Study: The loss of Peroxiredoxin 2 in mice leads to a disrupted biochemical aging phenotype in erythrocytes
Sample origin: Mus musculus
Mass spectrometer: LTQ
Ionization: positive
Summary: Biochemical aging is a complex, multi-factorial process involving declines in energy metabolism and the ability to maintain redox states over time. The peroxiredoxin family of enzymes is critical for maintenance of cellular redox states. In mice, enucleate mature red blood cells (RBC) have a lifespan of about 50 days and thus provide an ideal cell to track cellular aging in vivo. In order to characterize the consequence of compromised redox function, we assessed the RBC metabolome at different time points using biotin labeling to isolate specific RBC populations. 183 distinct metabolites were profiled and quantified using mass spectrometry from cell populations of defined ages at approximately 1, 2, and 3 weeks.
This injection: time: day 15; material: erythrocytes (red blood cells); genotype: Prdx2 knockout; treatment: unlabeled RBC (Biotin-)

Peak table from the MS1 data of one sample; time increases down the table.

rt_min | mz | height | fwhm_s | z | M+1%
6.23 | 659.0 | 1.0e4 | 4 | - | -
6.24 | 833.3 | 6.8e4 | 3 | 1 | 68
6.24 | 827.1 | 6.2e4 | 4 | - | -
6.24 | 835.7 | 5.5e4 | 2 | - | -
6.24 | 384.3 | 3.5e4 | 13 | - | -
6.24 | 318.1 | 3.2e4 | 6 | - | -
6.24 | 280.1 | 3.1e4 | 16 | - | -
6.24 | 741.9 | 3.0e4 | 4 | - | -
6.24 | 797.5 | 2.9e4 | 6 | - | -
6.24 | 548.2 | 2.9e4 | 5 | - | -
6.24 | 450.1 | 2.6e4 | 16 | - | -
6.24 | 282.3 | 2.5e4 | 7 | - | -
6.24 | 268.2 | 2.5e4 | 18 | - | -
6.24 | 844.6 | 2.4e4 | 3 | - | -
6.24 | 446.3 | 2.4e4 | 7 | - | -
6.24 | 405.3 | 2.2e4 | 6 | - | -
6.24 | 461.3 | 2.1e4 | 4 | - | -
6.24 | 290.1 | 2.0e4 | 5 | - | -
6.24 | 842.8 | 2.0e4 | 3 | - | -
6.24 | 476.4 | 1.6e4 | 12 | - | -
6.24 | 870.4 | 1.5e4 | 2 | - | -
6.24 | 864.5 | 1.4e4 | 3 | - | -
6.24 | 744.2 | 1.4e4 | 3 | - | -
6.24 | 430.1 | 1.4e4 | 3 | - | -
6.24 | 309.3 | 1.4e4 | 9 | - | -
6.24 | 379.2 | 1.2e4 | 9 | - | -
6.24 | 899.4 | 1.1e4 | 5 | - | -
6.25 | 807.5 | 6.4e4 | 4 | - | -
6.25 | 432.2 | 3.4e4 | 3 | - | -
6.25 | 468.1 | 3.1e4 | 3 | 1 | 42
6.25 | 520.2 | 2.9e4 | 6 | - | -
6.25 | 491.9 | 2.4e4 | 2 | - | -
6.25 | 817.3 | 2.2e4 | 3 | - | -
6.25 | 451.3 | 2.0e4 | 4 | - | -
6.25 | 531.2 | 2.0e4 | 7 | - | -
6.25 | 345.2 | 2.0e4 | 13 | - | -
6.25 | 386.4 | 2.0e4 | 16 | - | -
6.25 | 524.5 | 1.9e4 | 7 | - | -
6.25 | 347.2 | 1.9e4 | 4 | - | -
6.25 | 775.9 | 1.8e4 | 3 | - | -
6.25 | 378.3 | 1.8e4 | 10 | - | -
6.25 | 464.2 | 1.7e4 | 3 | - | -
6.25 | 465.2 | 1.5e4 | 6 | - | -
6.25 | 646.1 | 1.4e4 | 3 | - | -
6.25 | 630.1 | 1.4e4 | 5 | - | -
6.25 | 458.3 | 1.4e4 | 5 | - | -
6.25 | 523.6 | 1.3e4 | 6 | - | -
6.25 | 536.1 | 1.3e4 | 3 | - | -
6.25 | 919.5 | 9.4e3 | 7 | - | -
6.25 | 477.9 | 6.3e4 | 3 | - | -
6.25 | 835.0 | 5.9e4 | 6 | - | -
6.25 | 407.5 | 5.0e4 | 11 | - | -
6.25 | 322.5 | 3.4e4 | 14 | - | -
6.25 | 531.6 | 2.9e4 | 3 | - | -
6.25 | 837.2 | 2.7e4 | 4 | - | -
6.25 | 320.4 | 2.4e4 | 5 | - | -
6.25 | 586.4 | 2.4e4 | 7 | - | -
6.25 | 867.5 | 2.4e4 | 4 | - | -
6.25 | 886.5 | 2.1e4 | 3 | - | -
6.25 | 470.2 | 2.0e4 | 4 | - | -
6.25 | 773.5 | 1.9e4 | 8 | - | -
6.25 | 914.5 | 1.8e4 | 3 | - | -
6.25 | 910.4 | 1.8e4 | 4 | - | -
6.25 | 821.7 | 1.7e4 | 6 | - | -
6.25 | 610.1 | 1.6e4 | 7 | - | -
6.25 | 884.3 | 1.5e4 | 5 | - | -
6.25 | 635.2 | 1.3e4 | 3 | - | -
6.25 | 722.3 | 1.2e4 | 4 | - | -
6.25 | 665.1 | 1.1e4 | 6 | - | -
6.25 | 894.3 | 1.0e4 | 4 | - | -
6.26 | 851.6 | 5.3e4 | 4 | - | -
6.26 | 212.1 | 3.9e4 | 21 | - | -
6.26 | 408.6 | 3.8e4 | 10 | - | -
6.26 | 399.3 | 3.1e4 | 12 | - | -
6.26 | 294.1 | 3.1e4 | 10 | - | -
6.26 | 529.1 | 3.0e4 | 4 | 1 | 45
6.26 | 388.2 | 2.3e4 | 5 | - | -
6.26 | 357.2 | 1.9e4 | 7 | - | -
6.26 | 398.2 | 1.8e4 | 11 | - | -
6.26 | 509.2 | 1.7e4 | 5 | - | -
6.26 | 341.2 | 1.7e4 | 5 | - | -
6.26 | 663.4 | 1.6e4 | 5 | 1 | 65
6.26 | 721.7 | 1.5e4 | 4 | - | -
6.26 | 249.1 | 1.3e4 | 17 | - | -
6.26 | 714.3 | 1.0e4 | 2 | - | -
6.26 | 602.2 | 9.6e3 | 4 | - | -
6.26 | 541.6 | 9.2e3 | 3 | - | -
6.26 | 686.3 | 9.0e3 | 2 | - | -
6.27 | 810.9 | 6.1e4 | 3 | - | -
6.27 | 297.1 | 3.1e4 | 18 | - | -
6.27 | 235.0 | 2.9e4 | 7 | - | -
6.27 | 792.4 | 2.7e4 | 4 | 1 | 68
6.27 | 876.3 | 2.6e4 | 3 | 1 | 70
6.27 | 754.2 | 2.4e4 | 3 | - | -
6.27 | 361.4 | 2.3e4 | 4 | - | -
6.27 | 650.3 | 2.3e4 | 3 | - | -
6.27 | 871.3 | 2.1e4 | 2 | - | -
6.27 | 779.5 | 2.0e4 | 4 | - | -
6.27 | 236.1 | 2.0e4 | 31 | - | -
6.27 | 774.5 | 1.9e4 | 6 | - | -
6.27 | 415.4 | 1.8e4 | 5 | - | -
6.27 | 608.3 | 1.8e4 | 3 | - | -
6.27 | 904.5 | 1.8e4 | 6 | 1 | 71
6.27 | 532.2 | 1.6e4 | 4 | - | -
6.27 | 684.0 | 1.5e4 | 4 | - | -
6.27 | 795.2 | 1.5e4 | 3 | - | -
6.27 | 520.8 | 1.5e4 | 4 | - | -
6.27 | 453.2 | 1.4e4 | 3 | - | -
6.27 | 252.1 | 1.4e4 | 20 | - | -
6.27 | 351.2 | 1.0e4 | 2 | - | -
6.27 | 481.3 | 8.9e3 | 4 | - | -
6.28 | 194.0 | 6.8e4 | 34 | - | -
6.28 | 832.2 | 6.0e4 | 6 | - | -
6.28 | 302.0 | 3.9e4 | 4 | - | -
6.28 | 203.8 | 3.6e4 | 4 | - | -
6.28 | 836.1 | 3.2e4 | 2 | - | -
6.28 | 519.2 | 3.1e4 | 4 | - | -
6.28 | 850.7 | 3.0e4 | 2 | - | -
6.28 | 240.1 | 2.6e4 | 10 | - | -
6.28 | 772.4 | 2.5e4 | 6 | - | -
6.28 | 849.8 | 2.3e4 | 7 | - | -
6.28 | 335.2 | 2.1e4 | 4 | - | -
6.28 | 533.2 | 1.9e4 | 3 | - | -
6.28 | 457.2 | 1.7e4 | 14 | - | -
6.28 | 381.4 | 1.6e4 | 3 | - | -
6.28 | 502.3 | 1.5e4 | 3 | - | -
6.28 | 659.4 | 9.2e3 | 2 | - | -
6.28 | 635.9 | 9.1e3 | 3 | - | -
6.28 | 410.0 | 5.6e4 | 9 | - | -
6.28 | 413.6 | 2.9e4 | 1 | - | -
6.28 | 220.1 | 2.7e4 | 17 | - | -
6.28 | 281.1 | 1.9e4 | 14 | - | -
6.28 | 291.2 | 1.9e4 | 8 | - | -
6.28 | 266.1 | 1.8e4 | 10 | - | -
6.28 | 612.0 | 1.7e4 | 5 | 1 | 49
6.28 | 508.1 | 1.6e4 | 3 | - | -
6.28 | 252.9 | 1.3e4 | 3 | - | -
6.29 | 412.6 | 3.8e4 | 4 | - | -
6.29 | 807.0 | 3.3e4 | 3 | 1 | 30
6.29 | 406.8 | 2.5e4 | 4 | - | -
6.29 | 193.0 | 2.4e4 | 13 | - | -
6.29 | 875.4 | 2.1e4 | 3 | - | -
6.29 | 342.1 | 1.3e4 | 6 | - | -
6.29 | 537.9 | 1.0e4 | 3 | - | -
6.29 | 546.0 | 6.5e4 | 2 | 1 | 43
6.29 | 148.3 | 6.4e4 | 5 | - | -
6.29 | 318.7 | 2.9e4 | 7 | - | -
6.29 | 608.0 | 2.7e4 | 4 | 1 | 40
6.29 | 570.2 | 2.6e4 | 2 | - | -
6.29 | 499.1 | 1.1e4 | 2 | - | -
6.29 | 437.9 | 1.0e4 | 3 | - | -
6.29 | 624.1 | 8.5e3 | 2 | - | -
6.30 | 812.5 | 5.4e4 | 11 | - | -
6.30 | 332.7 | 2.5e4 | 2 | - | -
6.30 | 609.8 | 2.4e4 | 2 | - | -
6.30 | 321.6 | 2.1e4 | 4 | - | -
6.30 | 414.5 | 1.0e4 | 4 | - | -
6.31 | 219.1 | 3.0e4 | 10 | - | -
6.31 | 288.1 | 2.7e4 | 13 | - | -
6.31 | 269.2 | 2.6e4 | 20 | - | -
6.31 | 340.4 | 2.5e4 | 8 | - | -
6.31 | 316.1 | 2.0e4 | 13 | - | -
6.31 | 287.1 | 1.9e4 | 17 | - | -
6.31 | 289.1 | 1.9e4 | 6 | - | -
6.31 | 248.1 | 1.8e4 | 7 | - | -
6.31 | 310.9 | 1.8e4 | 4 | - | -
6.31 | 305.1 | 1.8e4 | 5 | - | -
6.31 | 404.3 | 1.7e4 | 6 | - | -
6.31 | 424.4 | 1.1e4 | 6 | - | -
6.31 | 523.1 | 8.3e3 | 4 | - | -
6.31 | 202.0 | 7.0e4 | 14 | - | -
6.31 | 224.0 | 5.2e4 | 27 | - | -
6.31 | 114.2 | 3.9e4 | 44 | - | -
6.31 | 247.1 | 3.6e4 | 5 | - | -
6.31 | 338.0 | 3.2e4 | 7 | - | -
6.31 | 292.1 | 2.2e4 | 6 | - | -
6.31 | 286.1 | 2.1e4 | 19 | - | -
6.31 | 315.1 | 1.7e4 | 2 | - | -
6.31 | 335.0 | 1.2e4 | 6 | - | -
6.31 | 606.2 | 1.1e4 | 4 | - | -
6.31 | 496.1 | 7.4e3 | 4 | - | -
6.32 | 245.2 | 4.7e4 | 7 | - | -
6.32 | 230.1 | 2.5e4 | 11 | - | -
6.32 | 190.1 | 2.2e4 | 17 | - | -
6.32 | 273.1 | 1.9e4 | 10 | - | -
6.32 | 427.1 | 1.7e4 | 7 | - | -
6.32 | 275.1 | 1.6e4 | 13 | - | -
6.32 | 319.1 | 1.4e4 | 9 | - | -
6.32 | 238.1 | 1.3e4 | 15 | - | -
6.32 | 343.1 | 1.2e4 | 2 | - | -
6.33 | 805.3 | 6.3e4 | 2 | - | -
6.33 | 124.1 | 6.3e4 | 29 | - | -
6.33 | 272.1 | 2.8e4 | 10 | - | -
6.33 | 251.1 | 2.5e4 | 20 | - | -
6.33 | 418.4 | 2.0e4 | 3 | - | -
6.33 | 158.2 | 1.9e4 | 17 | - | -
6.33 | 125.2 | 1.3e4 | 20 | - | -
6.33 | 421.9 | 1.3e4 | 2 | - | -
6.33 | 466.8 | 8.1e3 | 6 | - | -
6.33 | 351.6 | 8.0e3 | 3 | - | -
